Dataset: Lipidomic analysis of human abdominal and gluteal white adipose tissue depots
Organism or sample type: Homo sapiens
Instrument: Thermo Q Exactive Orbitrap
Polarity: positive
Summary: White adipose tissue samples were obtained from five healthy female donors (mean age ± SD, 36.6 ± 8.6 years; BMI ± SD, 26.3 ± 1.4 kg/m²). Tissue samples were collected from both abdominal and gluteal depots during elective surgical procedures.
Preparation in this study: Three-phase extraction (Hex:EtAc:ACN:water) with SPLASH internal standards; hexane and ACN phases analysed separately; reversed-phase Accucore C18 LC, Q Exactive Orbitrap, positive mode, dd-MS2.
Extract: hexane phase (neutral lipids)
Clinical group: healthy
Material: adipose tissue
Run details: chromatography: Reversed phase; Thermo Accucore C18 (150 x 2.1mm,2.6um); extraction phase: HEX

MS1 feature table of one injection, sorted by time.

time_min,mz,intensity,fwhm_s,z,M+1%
13.65,716.583,3.7e5,16,1,46
13.65,761.568,1.2e5,11,-,-
13.70,634.512,4.1e5,29,-,-
13.70,811.644,2.2e5,59,-,-
13.70,785.627,1.5e5,61,-,-
13.74,997.312,3.6e5,11,-,-
13.74,996.311,3.1e5,11,-,-
13.74,690.568,2.5e5,13,1,57
13.74,630.620,2.4e5,16,1,50
13.74,404.302,9.8e4,197,-,-
13.79,742.599,1.2e6,13,1,55
13.79,780.672,6.6e5,16,1,54
13.79,806.688,6.4e5,19,1,56
13.79,428.426,6.0e5,11,-,-
13.79,341.306,3.6e5,104,-,-
13.79,343.296,3.5e5,37,-,-
13.79,724.609,2.6e5,97,1,46
13.79,804.673,1.9e5,35,-,-
13.79,698.592,1.7e5,37,-,-
13.79,337.274,1.7e5,40,-,-
13.79,476.330,1.6e5,85,-,-
13.79,277.129,1.5e5,327,-,-
13.79,433.332,1.5e5,75,-,-
13.79,573.492,1.4e5,11,-,-
13.79,257.190,1.4e5,170,-,-
13.79,288.254,1.2e5,99,-,-
13.79,252.189,1.1e5,566,-,-
13.79,818.688,1.0e5,16,-,-
13.79,268.199,1.0e5,29,-,-
13.83,272.259,9.1e5,402,1,16
13.83,378.249,8.8e5,230,-,-
13.83,313.144,8.6e5,404,1,23
13.83,411.399,8.4e5,11,-,-
13.83,362.226,6.2e5,67,-,-
13.83,419.316,5.9e5,72,1,28
13.83,642.568,5.6e5,13,-,-
13.83,251.047,5.4e5,391,-,-
13.83,654.333,5.4e5,43,1,33
13.83,626.574,5.4e5,11,1,39
13.83,832.704,5.3e5,16,1,63
13.83,369.126,5.2e5,402,1,26
13.83,300.290,4.8e5,388,-,-
13.83,481.474,4.5e5,13,-,-
13.83,709.540,4.4e5,11,-,-
13.83,752.641,4.3e5,246,1,72
13.83,726.625,3.3e5,37,1,43
13.83,631.529,2.6e5,13,-,-
13.83,637.307,2.5e5,19,-,-
13.83,850.718,2.2e5,29,-,-
13.83,758.630,2.1e5,11,-,-
13.83,388.343,1.5e5,80,-,-
13.83,879.749,1.3e5,45,-,-
13.83,751.628,1.3e5,93,-,-
13.83,533.443,1.3e5,11,-,-
13.83,411.173,1.2e5,48,-,-
13.83,459.303,1.2e5,27,-,-
13.83,906.847,1.1e5,200,-,-
13.83,930.778,1.0e5,13,-,-
13.88,792.673,1.7e6,21,1,53
13.88,709.618,1.4e6,16,1,26
13.88,646.615,1.0e6,11,1,45
13.88,735.555,4.8e5,13,1,45
13.88,694.599,4.2e5,19,-,-
13.88,820.703,2.3e5,21,1,46
13.88,876.733,2.2e5,43,1,66
13.88,725.514,1.9e5,13,-,-
13.88,824.700,1.2e5,19,-,-
13.88,488.360,1.2e5,313,-,-
13.88,920.757,1.1e5,48,-,-
13.88,356.910,1.1e5,62,-,-
13.88,464.896,9.6e4,75,-,-
13.88,908.789,9.5e4,29,-,-
13.88,425.365,9.1e4,16,-,-
13.92,409.332,2.4e5,19,-,-
13.92,837.659,2.2e5,67,-,-
13.92,356.289,1.1e5,64,-,-
13.96,797.628,1.0e6,19,1,52
13.96,600.571,9.4e5,11,1,39
13.96,813.602,2.4e5,19,1,52
13.96,269.227,1.5e5,11,-,-
13.96,605.513,1.5e5,11,-,-
13.96,317.886,8.7e4,27,-,-
14.01,787.586,2.9e5,38,-,-
14.01,381.300,1.8e5,24,-,-
14.01,852.731,1.4e5,40,-,-
14.01,490.376,1.1e5,43,-,-
14.01,610.626,8.9e4,16,-,-
14.05,732.614,1.6e6,30,1,46
14.05,771.612,1.4e6,21,1,55
14.05,737.570,9.5e5,27,1,53
14.05,760.644,2.4e5,27,-,-
14.05,588.553,1.4e5,54,-,-
14.05,795.689,1.3e5,16,-,-
14.05,336.129,1.2e5,11,-,-
14.05,857.685,1.2e5,11,-,-
14.05,336.311,9.4e4,13,-,-
14.10,727.529,1.5e6,16,-,-
14.10,734.630,1.4e6,24,1,52
14.10,745.596,3.9e5,19,1,40
14.10,657.582,3.9e5,32,-,-
14.10,373.296,1.0e5,73,-,-
14.10,538.399,8.7e4,11,-,-
14.14,436.872,1.3e5,91,-,-
14.14,298.347,1.3e5,276,-,-
14.14,272.945,1.0e5,54,-,-
14.19,647.416,1.3e6,11,1,48
14.19,647.404,1.2e6,11,1,52
14.19,740.641,6.0e5,24,1,48
14.19,647.387,4.5e5,16,-,-
14.19,488.874,3.4e5,394,-,-
14.19,681.422,3.3e5,22,1,54
14.19,755.655,3.1e5,13,-,-
14.19,777.639,3.1e5,11,-,-
14.19,902.749,2.6e5,43,1,56
14.19,753.546,2.4e5,27,1,58
14.19,643.571,2.3e5,35,-,-
14.19,383.316,2.2e5,24,-,-
14.19,369.888,1.8e5,319,-,-
14.19,422.327,1.4e5,57,-,-
14.19,826.711,1.2e5,13,-,-
14.19,317.115,1.1e5,38,-,-
14.19,507.139,1.1e5,70,-,-
14.19,490.870,9.8e4,62,-,-
14.19,776.642,9.8e4,38,-,-
14.19,421.336,9.5e4,62,-,-
14.23,701.410,7.6e5,16,1,50
14.23,709.515,2.0e5,32,-,-
14.23,637.972,1.6e5,43,-,-
14.23,659.483,1.5e5,86,-,-
14.23,692.836,1.3e5,270,-,-
14.23,358.151,1.3e5,174,-,-
14.23,283.227,1.2e5,252,-,-
14.23,670.563,1.1e5,89,-,-
14.23,412.854,1.1e5,62,-,-
14.23,268.199,9.8e4,38,-,-
14.23,308.280,9.8e4,30,-,-
14.28,429.241,9.2e5,57,1,30
14.28,620.599,4.3e5,11,-,-
14.28,379.917,3.0e5,391,-,-
14.28,351.100,2.6e5,124,-,-
14.28,858.720,2.1e5,78,1,66
14.28,573.851,1.8e5,230,-,-
14.28,505.865,1.7e5,534,-,-
14.28,928.761,1.7e5,94,-,-
14.28,364.343,9.9e4,99,-,-
14.28,432.333,9.7e4,46,-,-
14.28,414.184,9.2e4,35,-,-
14.32,432.281,9.2e4,24,-,-
14.41,782.584,9.8e5,11,1,45
14.41,583.880,1.8e5,337,-,-
14.41,304.155,1.0e5,38,-,-
14.41,765.644,8.0e4,22,-,-
14.46,756.615,6.9e5,13,1,54
14.46,765.557,6.0e5,11,1,47
14.46,761.570,5.5e5,13,-,-
14.46,787.540,5.0e5,11,-,-
14.46,260.993,3.3e5,11,-,-
14.46,782.630,2.1e5,16,-,-
14.46,415.273,1.7e5,124,-,-
14.46,290.867,1.1e5,70,-,-
14.46,404.302,9.2e4,27,-,-
14.50,336.129,1.5e5,102,-,-
14.50,559.518,1.3e5,70,-,-
14.50,370.129,1.0e5,27,-,-
14.50,391.108,7.7e4,11,-,-
14.59,694.599,8.6e5,41,1,46
14.59,699.555,5.5e5,27,1,46
14.59,725.571,2.0e5,30,-,-
14.59,324.218,1.3e5,270,-,-
14.59,715.529,1.3e5,16,-,-
14.64,441.299,3.5e5,134,1,30
14.64,720.615,3.2e5,30,1,49
14.64,698.594,1.0e5,38,-,-
14.68,668.584,1.2e6,16,1,42
14.68,673.539,8.4e5,16,1,41
14.68,335.126,6.9e5,134,-,-
14.68,666.605,4.6e5,14,1,46
14.68,671.561,4.1e5,14,-,-
14.68,689.514,2.0e5,11,-,-
14.68,538.399,1.1e5,46,-,-
14.73,393.299,5.3e5,132,1,26
14.73,469.330,1.4e5,78,-,-
14.73,787.641,1.3e5,35,-,-
14.77,301.142,8.7e5,132,1,19
14.77,815.672,3.9e5,48,1,44
14.77,910.754,1.2e5,51,-,-
14.77,427.847,9.1e4,22,-,-
14.82,425.216,2.1e5,137,-,-
14.82,884.737,1.6e5,46,-,-
14.82,863.676,1.6e5,62,-,-
14.82,889.691,1.5e5,62,-,-
14.82,352.247,1.2e5,57,-,-
14.82,417.347,1.0e5,41,-,-
14.86,784.645,4.5e5,21,1,54
14.86,789.601,3.2e5,41,1,57
14.86,508.546,2.9e5,11,-,-
14.91,638.657,7.5e5,13,1,43
14.91,677.513,6.0e5,21,-,-
14.91,763.586,5.8e5,19,1,43
14.91,504.391,1.1e5,257,-,-
14.91,655.337,1.0e5,38,-,-
14.91,476.330,9.6e4,32,-,-
14.91,307.191,9.3e4,35,-,-
14.95,744.615,1.8e6,19,1,51
14.95,834.719,1.6e6,43,1,54
14.95,839.674,1.5e6,40,1,58
14.95,654.617,1.2e6,13,1,53
14.95,749.570,8.7e5,19,1,48
14.95,758.631,8.2e5,19,1,62
14.95,765.545,3.5e5,13,1,45
14.95,782.687,2.3e5,59,-,-
14.95,855.647,2.0e5,35,-,-
14.95,922.772,1.5e5,27,-,-
14.95,420.320,1.1e5,21,-,-
14.95,385.211,9.4e4,41,-,-
15.00,269.248,1.1e5,268,-,-
15.04,808.704,8.5e5,21,1,53
15.04,813.659,7.4e5,21,1,58
15.04,718.599,7.0e5,13,1,53
15.04,536.167,1.2e5,24,-,-
15.04,257.190,9.5e4,16,-,-
15.09,619.528,5.7e5,13,-,-
15.09,796.644,5.0e5,16,1,59
15.09,801.600,2.6e5,13,-,-
15.09,817.574,1.8e5,32,-,-
15.09,747.631,1.7e5,11,-,-
15.09,911.724,1.5e5,19,-,-
15.13,860.735,1.5e6,54,1,58
15.13,770.630,1.3e6,13,1,54
15.13,865.690,1.3e6,56,1,62
15.13,775.585,6.2e5,13,1,49
15.13,614.573,2.9e5,16,-,-
15.13,791.560,2.6e5,11,-,-
15.13,915.707,1.5e5,57,-,-
15.13,521.457,1.2e5,16,-,-
15.13,907.677,1.1e5,11,-,-
15.13,926.745,1.1e5,19,-,-
15.18,648.630,5.1e5,11,-,-
15.18,881.662,2.1e5,51,1,57
15.18,952.762,1.2e5,21,-,-
15.22,662.542,1.3e6,11,1,27
15.22,904.761,9.0e5,37,1,64
15.22,878.745,7.8e5,27,1,70
15.22,909.720,4.1e5,32,1,45
15.22,883.705,3.7e5,21,1,55
15.22,678.516,3.2e5,11,-,-
15.22,259.133,1.6e5,132,-,-
15.22,312.327,1.4e5,313,-,-
15.22,326.233,1.2e5,268,-,-
15.27,930.777,9.6e5,24,1,57
15.27,781.577,8.8e5,21,-,-
15.27,311.930,1.9e5,511,-,-
15.27,251.001,1.4e5,270,-,-
15.27,275.259,1.3e5,313,-,-
15.27,933.792,1.3e5,19,-,-
15.27,516.392,1.2e5,56,-,-
15.31,935.734,3.9e5,24,1,49
15.31,852.729,3.6e5,29,1,84
15.31,742.594,2.1e5,21,-,-
15.31,818.725,1.1e5,48,-,-
15.35,628.601,1.8e6,11,1,42
15.35,409.332,7.9e5,16,1,28
15.35,778.656,3.5e5,65,1,51
15.35,754.655,3.3e5,29,1,51
15.35,388.255,1.1e5,46,-,-
15.35,531.409,1.0e5,16,-,-
15.40,912.767,9.6e5,59,1,56
15.40,917.722,7.0e5,59,1,66
15.40,383.316,4.8e5,19,-,-
15.40,822.661,4.5e5,19,1,53
15.40,794.687,3.2e5,27,1,57
15.40,799.641,2.2e5,13,-,-
15.40,827.617,2.0e5,16,-,-
15.40,651.868,1.3e5,305,-,-
15.40,627.539,1.2e5,24,-,-
15.44,807.591,6.8e5,19,1,53
15.44,815.700,1.9e5,11,-,-
15.44,804.672,1.9e5,54,-,-
15.44,265.217,1.1e5,678,-,-
15.44,504.391,1.1e5,32,-,-
15.49,768.672,2.6e5,19,-,-
15.49,515.893,2.4e5,476,-,-
15.49,773.625,1.8e5,11,-,-
15.53,886.751,1.3e6,75,1,61
15.53,701.570,1.2e6,43,-,-
15.53,891.707,1.1e6,72,1,61
15.53,670.599,1.1e6,30,1,41
15.53,677.513,7.7e5,14,-,-
15.53,675.555,6.5e5,27,1,38
15.53,796.646,5.1e5,14,-,-
15.53,702.865,1.4e5,246,-,-
15.58,784.646,1.9e6,19,1,53
15.58,789.602,1.3e6,19,1,49
15.58,782.581,6.5e5,35,1,44
15.58,787.540,3.8e5,11,-,-
15.58,805.576,3.2e5,16,-,-
15.58,907.679,1.8e5,32,-,-
15.58,551.505,1.2e5,14,-,-
15.58,370.296,1.2e5,316,-,-
15.62,648.631,8.3e5,14,1,49
15.62,622.615,5.4e5,14,-,-
15.62,644.597,4.1e5,11,-,-
15.62,822.719,1.5e5,35,-,-
15.62,941.724,1.4e5,14,-,-
15.62,469.330,1.4e5,32,-,-
15.67,846.662,9.5e5,14,1,56
15.67,836.678,7.6e5,22,1,58
15.67,841.633,5.5e5,22,1,54
15.67,851.618,4.7e5,11,-,-
15.67,451.231,3.3e5,236,-,-
15.67,717.544,2.4e5,38,-,-
15.67,269.227,2.0e5,14,-,-
15.67,853.690,2.0e5,54,1,72
15.67,857.607,1.5e5,14,-,-
15.67,827.675,1.3e5,14,-,-
15.72,702.574,5.8e5,40,1,24
15.72,710.594,1.2e5,22,-,-
15.76,727.586,1.3e6,35,1,52
15.76,536.439,8.1e5,22,1,45
15.76,743.560,2.7e5,27,1,52
15.76,862.694,2.7e5,22,1,58
15.76,556.861,2.7e5,407,-,-
15.76,867.649,1.6e5,11,-,-
15.76,410.857,1.5e5,329,-,-
15.76,273.185,1.3e5,27,-,-
15.76,442.302,1.1e5,27,-,-
15.80,815.618,1.3e6,13,1,55
15.80,447.905,3.8e5,396,-,-
15.80,831.592,3.6e5,11,-,-
15.80,437.876,2.5e5,657,-,-
15.80,324.217,1.1e5,22,-,-
15.85,352.898,3.9e5,386,-,-
15.85,888.712,1.9e5,11,-,-
15.85,422.883,1.8e5,351,-,-
15.89,886.706,1.9e5,19,-,-
15.89,500.396,1.0e5,13,-,-
15.94,753.602,8.1e5,38,1,48
15.94,780.620,1.9e5,19,-,-
15.94,830.690,1.6e5,46,-,-
15.98,843.704,1.7e6,27,1,52
15.98,748.646,1.3e6,43,1,51
15.98,642.617,6.8e5,11,-,-
15.98,815.673,6.5e5,27,1,55
15.98,829.729,1.6e5,24,-,-
16.03,938.786,3.6e5,29,1,61
16.03,634.878,2.3e5,377,-,-
16.07,880.760,1.1e6,46,-,-
16.07,812.733,6.7e5,13,1,49
16.07,493.426,4.9e5,13,-,-
16.07,848.678,4.8e5,11,-,-
16.07,817.689,4.7e5,13,1,52
16.07,721.611,4.6e5,11,-,-
16.07,521.458,4.0e5,27,-,-
16.07,911.704,3.8e5,11,-,-
16.07,943.738,3.3e5,62,1,83
16.07,879.706,2.8e5,43,-,-
16.07,912.720,2.3e5,19,-,-
16.07,822.720,2.0e5,16,-,-
16.12,423.200,3.5e5,267,-,-
16.12,874.750,3.2e5,32,-,-
16.12,928.759,1.8e5,11,-,-
16.16,705.544,1.6e6,21,1,38
16.16,937.751,7.8e5,19,1,48
16.16,855.746,5.8e5,27,-,-
16.16,854.745,5.0e5,21,-,-
16.16,467.410,4.5e5,11,-,-
16.16,710.566,4.2e5,35,1,49
16.16,833.607,4.2e5,43,1,58
16.16,465.395,4.1e5,40,-,-
16.16,954.777,2.9e5,43,-,-
16.16,773.546,2.7e5,40,-,-
16.16,425.135,2.5e5,532,-,-
16.21,817.633,1.5e6,43,1,55
16.21,810.719,9.2e5,40,1,47
16.21,883.679,8.7e5,27,1,68
16.21,710.579,3.8e5,19,-,-
16.21,808.702,3.8e5,40,-,-
16.21,519.442,3.4e5,16,-,-
16.21,781.675,3.3e5,43,-,-
16.21,848.735,2.8e5,73,-,-
16.21,927.705,2.4e5,16,-,-
16.21,729.519,1.6e5,38,-,-
16.25,793.576,9.1e5,13,1,49
16.25,801.678,8.4e5,27,-,-
16.25,935.710,6.9e5,16,1,58
16.25,439.379,5.7e5,24,1,41
16.25,857.664,3.6e5,59,-,-
16.30,911.736,1.5e6,19,1,51
16.30,636.629,4.2e5,11,-,-
16.30,491.411,3.9e5,19,-,-
16.30,835.605,3.6e5,13,1,64
16.30,762.605,3.5e5,30,-,-
16.30,914.728,3.4e5,27,1,59
16.30,529.462,2.6e5,11,-,-
16.30,547.473,2.5e5,30,-,-
16.30,982.806,2.2e5,24,-,-
16.30,573.489,1.9e5,35,-,-
16.30,453.326,1.8e5,356,-,-
16.30,637.469,1.7e5,21,-,-
16.34,909.695,1.0e6,43,1,60
